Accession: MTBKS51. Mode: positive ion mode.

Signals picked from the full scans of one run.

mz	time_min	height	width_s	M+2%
174.970	3.83	5.7e1	4	-
233.084	3.83	5.4e1	3	-
792.725	3.83	5.1e1	2	-
145.050	3.83	3.6e1	3	-
662.107	3.83	3.5e1	5	-
606.644	3.83	3.5e1	2	-
482.050	3.84	4.6e1	4	-
406.100	3.84	4.3e1	4	-
385.111	3.86	4.6e1	4	-
739.207	3.86	3.2e1	3	-
452.035	3.87	1.2e2	3	-
239.066	3.87	7.3e1	3	-
308.109	3.87	6.9e1	4	-
383.121	3.87	6.2e1	4	-
535.000	3.87	6.1e1	2	-
269.058	3.87	5.6e1	3	-
403.119	3.87	5.0e1	6	-
1011.075	3.87	4.8e1	4	-
531.993	3.87	4.7e1	3	-
175.150	3.87	4.4e1	3	-
931.112	3.87	4.3e1	2	-
401.121	3.88	1.1e2	3	-
423.082	3.88	9.5e1	3	-
398.116	3.88	6.7e1	3	-
219.058	3.88	5.6e1	3	-
177.079	3.88	4.1e1	3	-
536.999	3.88	3.2e1	3	-
428.172	3.90	3.7e1	3	-
175.110	3.91	3.2e1	3	-
174.094	3.92	4.6e1	4	-
343.116	3.94	3.3e1	3	-
741.223	3.96	7.1e1	3	-
827.183	3.97	6.3e1	4	-
174.970	3.97	4.4e1	3	-
503.057	3.97	3.6e1	3	-
795.238	3.98	1.2e2	3	-
664.113	3.98	1.1e2	3	-
797.220	3.98	7.5e1	3	-
175.039	3.98	7.1e1	4	-
433.114	3.98	5.7e1	3	-
369.116	3.98	5.1e1	3	-
223.062	3.98	4.5e1	5	-
209.067	3.98	3.8e1	4	-
573.147	3.98	3.5e1	2	-
1196.265	3.98	3.4e1	3	-
1197.284	3.98	3.3e1	3	-
700.291	3.98	7.4e1	3	-
378.026	3.98	4.4e1	3	-
338.006	3.98	4.4e1	3	-
810.130	3.98	4.0e1	3	-
341.139	3.99	9.9e1	4	-
1257.358	3.99	3.3e1	3	-
387.200	4.00	9.2e1	2	-
538.199	4.00	3.2e1	5	-
130.969	4.01	5.6e1	5	-
815.340	4.01	3.6e1	3	-
191.143	4.02	1.0e2	3	-
443.130	4.02	7.9e1	3	-
227.163	4.02	4.6e1	3	-
373.126	4.02	4.5e1	3	-
353.194	4.02	3.5e1	3	-
432.274	4.03	7.4e1	3	-
191.034	4.03	7.4e1	3	-
977.397	4.03	5.0e1	4	-
128.951	4.03	6.7e1	13	-
993.380	4.03	3.9e1	3	-
787.235	4.06	6.4e1	3	-
379.099	4.06	5.8e1	4	-
158.003	4.09	1.1e2	41	-
757.231	4.09	5.2e1	3	-
111.982	4.11	3.3e1	5	-
186.958	4.12	6.9e1	21	-
102.015	4.15	4.6e1	29	-
424.004	4.15	4.1e1	3	-
698.631	4.15	3.5e1	3	-
191.035	4.15	3.3e1	4	-
128.951	4.16	6.5e1	5	-
353.169	4.19	7.2e1	3	-
193.052	4.19	3.6e1	3	-
484.185	4.21	1.2e2	4	-
162.095	4.21	7.5e1	2	-
186.959	4.25	6.4e1	4	-
433.111	4.26	1.2e2	4	-
648.077	4.26	3.3e1	2	-
162.055	4.27	1.0e2	3	-
231.047	4.27	8.7e1	5	-
361.085	4.27	3.6e1	3	-
127.040	4.27	8.2e1	3	-
417.070	4.27	6.5e1	3	-
418.077	4.27	3.9e1	3	-
301.974	4.27	3.7e1	5	-
449.109	4.30	5.7e1	3	-
162.095	4.33	3.4e1	3	-
235.555	4.34	9.5e1	2	-
575.172	4.36	9.3e1	4	-
207.141	4.39	3.5e1	4	-
111.985	4.39	3.4e1	10	-
443.297	4.39	9.8e1	4	-
315.138	4.39	3.5e1	3	-
154.987	4.40	3.3e1	9	-
452.038	4.45	7.4e1	4	-
206.050	4.45	6.5e1	4	-
161.078	4.45	4.2e1	5	-
534.996	4.45	3.8e1	2	-
110.097	4.46	7.9e1	3	-
504.015	4.46	7.5e1	5	-
205.044	4.46	7.3e1	3	-
558.195	4.46	6.8e1	3	-
190.075	4.46	6.8e1	4	-
394.091	4.46	5.7e1	4	-
441.178	4.46	5.1e1	3	-
177.050	4.46	4.8e1	3	-
386.133	4.46	4.4e1	4	-
406.038	4.46	3.8e1	4	-
421.023	4.47	6.7e1	5	-
224.076	4.47	5.0e1	4	-
412.214	4.48	4.5e1	3	-
291.095	4.52	3.2e1	4	-
207.139	4.56	9.6e1	4	-
225.151	4.56	5.0e1	4	-
111.981	4.60	3.7e1	11	-
632.089	4.61	5.2e1	4	-
158.004	4.62	1.0e2	20	-
130.967	4.62	1.0e2	52	-
102.014	4.62	3.8e1	17	-
961.392	4.62	6.8e1	4	-
977.378	4.64	3.5e1	5	-
311.131	4.66	3.8e1	3	-
538.232	4.66	3.3e1	5	-
219.105	4.68	8.1e1	5	-
783.311	4.70	7.7e1	4	-
374.144	4.73	6.4e1	3	-
410.029	4.73	3.9e1	3	-
436.181	4.78	5.1e1	3	-
441.137	4.79	6.0e1	5	-
325.110	4.79	4.8e1	5	-
355.120	4.80	4.9e1	7	-
154.991	4.80	3.9e1	24	-
102.015	4.80	4.4e1	14	-
110.018	4.83	3.3e1	24	-
435.030	4.87	5.6e1	4	-
367.009	4.87	4.2e1	6	-
1073.161	4.88	1.0e2	4	-
512.205	4.88	9.9e1	4	-
1143.227	4.88	8.7e1	3	-
619.078	4.88	8.5e1	4	-
351.014	4.88	6.5e1	7	-
412.011	4.88	6.5e1	6	-
1070.191	4.88	5.7e1	2	-
700.634	4.88	4.9e1	3	-
1072.161	4.88	3.5e1	4	-
231.056	4.88	3.5e1	3	-
707.137	4.88	3.2e1	5	-
1414.253	4.89	1.2e2	3	-
700.161	4.89	1.1e2	4	-
531.109	4.89	8.0e1	3	-
207.291	4.89	7.3e1	3	-
369.097	4.89	7.1e1	3	-
665.132	4.89	6.6e1	6	-
663.127	4.89	6.1e1	4	-
1021.248	4.89	5.8e1	3	-
733.092	4.89	5.6e1	5	-
357.071	4.89	4.5e1	3	-
885.214	4.89	4.4e1	2	-
528.185	4.89	3.3e1	5	-
147.044	4.89	3.2e1	4	-
513.097	4.90	1.2e2	8	-
1059.163	4.90	1.2e2	3	-
1386.285	4.90	8.9e1	4	-
1019.242	4.90	6.4e1	4	-
327.069	4.90	6.4e1	4	-
589.112	4.90	5.5e1	3	-
1048.209	4.90	5.3e1	4	-
1039.277	4.90	4.7e1	2	-
1089.159	4.90	4.3e1	5	-
176.047	4.90	4.2e1	9	-
384.116	4.90	3.6e1	6	-
655.219	4.90	3.5e1	3	-
1384.308	4.90	3.4e1	4	-
677.140	4.90	3.2e1	4	-
987.220	4.91	1.0e2	3	37
1413.238	4.91	6.5e1	3	-
738.098	4.91	6.4e1	3	-
391.065	4.91	6.3e1	3	-
809.328	4.91	5.5e1	3	-
331.117	4.91	5.1e1	6	-
825.313	4.91	4.1e1	6	-
413.021	4.92	7.2e1	5	-
335.160	4.92	3.8e1	7	-
365.167	4.94	5.7e1	3	-
186.955	4.94	5.1e1	5	-
251.183	4.94	4.8e1	6	-
416.140	4.95	3.2e1	5	-
394.000	4.96	8.3e1	5	-
254.086	4.96	3.8e1	3	-
372.128	4.97	9.1e1	5	-
739.094	4.97	7.3e1	4	-
355.064	4.97	5.5e1	6	-
890.095	4.97	4.5e1	4	-
386.138	4.97	3.6e1	4	-
207.418	4.98	1.2e2	3	-
733.103	4.98	8.8e1	5	-
529.031	4.98	6.4e1	4	-
207.481	4.98	6.2e1	2	-
305.029	4.98	3.7e1	4	-
398.999	4.98	3.7e1	4	-
433.026	4.98	3.6e1	4	-
700.195	4.98	3.2e1	4	-
209.069	4.98	9.0e1	4	-
1059.165	4.98	4.5e1	3	-
690.096	4.98	3.4e1	6	-
538.228	5.04	4.7e1	4	-
176.113	5.04	3.6e1	4	-
182.190	5.08	9.4e1	5	-
341.140	5.08	5.5e1	4	-
154.991	5.09	3.9e1	15	-
191.038	5.09	3.5e1	4	-
186.958	5.13	8.5e1	13	-
191.143	5.13	7.5e1	5	-
209.155	5.13	3.6e1	10	-
102.014	5.16	4.7e1	15	-
464.106	5.19	7.7e1	5	-
738.116	5.19	6.1e1	5	-
422.094	5.19	6.1e1	6	-
416.123	5.19	3.8e1	3	-
420.060	5.20	1.1e2	4	-
496.100	5.20	9.7e1	4	-
927.217	5.20	8.4e1	3	48
488.069	5.20	7.5e1	2	-
981.137	5.20	4.5e1	4	-
435.070	5.20	3.9e1	5	-
188.111	5.21	1.1e2	6	-
420.065	5.21	1.1e2	6	-
238.096	5.21	9.2e1	4	-
871.215	5.21	6.8e1	5	-
406.131	5.21	6.3e1	5	-
107.085	5.21	4.7e1	5	-
517.028	5.21	4.5e1	5	-
658.146	5.21	4.4e1	5	-
435.063	5.21	4.2e1	5	-
944.237	5.21	4.1e1	4	-
156.089	5.21	3.9e1	6	-
951.171	5.21	5.3e1	4	-
440.070	5.21	5.1e1	3	-
172.116	5.21	4.1e1	4	-
154.989	5.27	4.1e1	3	-
149.046	5.27	4.0e1	3	-
158.005	5.29	9.3e1	7	-
747.325	5.31	6.6e1	4	-
700.272	5.33	3.5e1	5	-
839.338	5.33	8.9e1	6	-
823.345	5.33	6.9e1	4	34
111.985	5.33	3.5e1	10	-
186.956	5.36	7.3e1	8	-
840.344	5.37	3.9e1	6	-
465.096	5.41	1.2e2	5	-
1203.389	5.41	5.4e1	4	-
592.181	5.42	1.1e2	5	-
692.109	5.42	3.6e1	5	33
1202.406	5.43	8.4e1	4	-
207.066	5.44	6.9e1	7	-
182.979	5.45	3.4e1	4	-
593.181	5.46	4.6e1	3	-
154.988	5.47	3.8e1	4	-
111.983	5.48	4.3e1	7	-
141.960	5.49	7.7e1	39	-
186.959	5.51	7.8e1	13	-
610.214	5.51	7.2e1	6	-
143.042	5.58	3.5e1	18	-
102.014	5.61	4.9e1	28	-
154.989	5.63	4.8e1	21	-
102.013	5.69	4.2e1	6	-
204.125	5.69	4.3e1	5	-
203.131	5.70	1.1e2	5	-
224.108	5.70	3.9e1	7	-
207.159	5.72	3.2e1	5	-
777.338	5.73	4.3e1	3	-
186.958	5.74	7.7e1	9	-
593.180	5.74	3.4e1	4	-
646.100	5.74	3.4e1	8	-
351.109	5.74	5.0e1	6	-
617.152	5.74	3.4e1	7	-
809.324	5.75	1.1e2	4	-
207.066	5.75	7.3e1	6	-
309.228	5.75	5.9e1	8	-
809.334	5.80	7.7e1	3	-
111.983	5.82	3.4e1	17	-
500.093	5.87	3.3e1	6	-
592.194	5.88	5.6e1	6	-
573.036	5.88	3.7e1	6	-
516.072	5.89	7.2e1	9	-
170.102	5.89	5.6e1	6	-
795.338	5.89	5.5e1	6	-
879.283	5.89	5.2e1	5	-
449.080	5.89	4.7e1	9	-
1354.426	5.89	4.5e1	3	-
769.148	5.89	4.1e1	3	-
1406.334	5.89	4.1e1	4	-
897.276	5.89	4.1e1	3	-
1011.157	5.89	3.8e1	4	-
899.253	5.90	9.7e1	6	-
979.199	5.90	7.4e1	6	-
972.274	5.90	6.7e1	7	-
186.131	5.90	6.2e1	5	-
454.084	5.90	6.1e1	8	-
929.208	5.90	4.7e1	4	-
1353.401	5.90	4.5e1	5	-
981.188	5.90	4.4e1	6	-
894.315	5.90	3.8e1	4	-
892.303	5.91	9.8e1	5	-
536.046	5.91	7.8e1	6	26
1009.159	5.91	6.7e1	5	-
531.046	5.91	6.5e1	8	-
672.161	5.91	5.4e1	7	-
430.141	5.91	5.0e1	6	-
1026.200	5.91	4.5e1	5	-
931.214	5.91	3.4e1	6	-
930.195	5.91	3.2e1	4	-
957.248	5.92	9.1e1	5	-
436.115	5.92	5.7e1	5	-
423.135	5.92	4.2e1	4	-
139.132	5.92	6.4e1	6	-
891.284	5.92	5.7e1	8	-
380.157	5.92	4.7e1	8	-
535.049	5.92	4.6e1	8	-
219.111	5.92	3.7e1	5	-
474.156	5.94	5.2e1	7	-
837.359	5.94	4.7e1	7	-
435.078	5.94	4.6e1	4	-
420.149	5.95	8.4e1	8	-
474.163	5.97	4.7e1	6	-
154.991	6.00	4.0e1	6	-
369.119	6.05	9.1e1	7	-
111.985	6.07	3.9e1	8	-
102.014	6.08	4.5e1	33	-
115.965	6.08	3.2e1	9	-
154.990	6.11	5.2e1	11	-
112.017	6.11	3.8e1	16	-
369.115	6.11	3.3e1	4	-
111.985	6.24	4.3e1	16	-
575.176	6.25	9.0e1	14	-
543.209	6.29	1.0e2	9	-
141.961	6.36	7.9e1	22	-
128.953	6.37	9.0e1	34	-
158.004	6.48	1.1e2	62	-
154.990	6.51	5.4e1	9	-
102.018	6.52	6.0e1	5	-
111.983	6.53	4.4e1	3	-
169.979	6.55	3.7e1	30	-
154.993	6.61	4.7e1	4	-
154.989	6.67	4.8e1	3	-
102.015	6.69	5.2e1	21	-
490.074	6.72	3.2e1	11	-
130.968	6.79	1.2e2	168	-
111.983	6.80	4.4e1	11	-
182.984	6.81	3.3e1	4	-
154.992	6.84	4.0e1	6	-
102.014	6.86	5.3e1	17	-
111.983	6.92	3.6e1	5	-
111.986	6.94	4.3e1	12	-
110.019	6.98	4.7e1	32	-
154.988	6.99	4.9e1	3	-
158.003	7.05	1.1e2	17	-
169.979	7.07	3.7e1	12	-
159.965	7.07	3.2e1	12	-
102.013	7.08	5.7e1	13	-
186.958	7.13	1.1e2	48	-
141.961	7.13	7.4e1	34	-
111.984	7.20	5.2e1	33	-
169.980	7.21	3.5e1	13	-
141.959	7.28	6.7e1	10	-
102.012	7.32	4.2e1	8	-
156.976	7.39	3.2e1	5	-
141.963	7.41	6.2e1	4	-
158.004	7.50	1.1e2	81	-
141.958	7.50	5.9e1	5	-
128.952	7.54	9.8e1	219	-
149.953	7.60	3.2e1	22	-
130.009	7.68	8.0e1	204	-
115.965	7.69	3.3e1	15	-
102.015	7.70	4.8e1	27	-
186.958	7.71	9.7e1	16	-
169.981	7.71	3.5e1	11	-
111.986	7.76	4.8e1	5	-
182.978	7.76	4.0e1	4	-
111.982	7.81	5.5e1	5	-
149.957	7.85	3.3e1	9	-
141.961	7.93	7.2e1	28	-
482.223	7.97	7.7e1	12	-
519.119	7.98	3.7e1	8	-
335.061	7.99	4.4e1	10	-
518.107	8.01	5.3e1	7	-
317.049	8.01	4.3e1	10	-
143.039	8.01	3.1e1	5	-
102.017	8.03	3.9e1	7	-
519.109	8.04	3.3e1	14	-
102.013	8.06	5.1e1	3	-
169.979	8.09	3.9e1	18	-
186.958	8.10	1.1e2	118	-
111.985	8.12	4.1e1	22	-
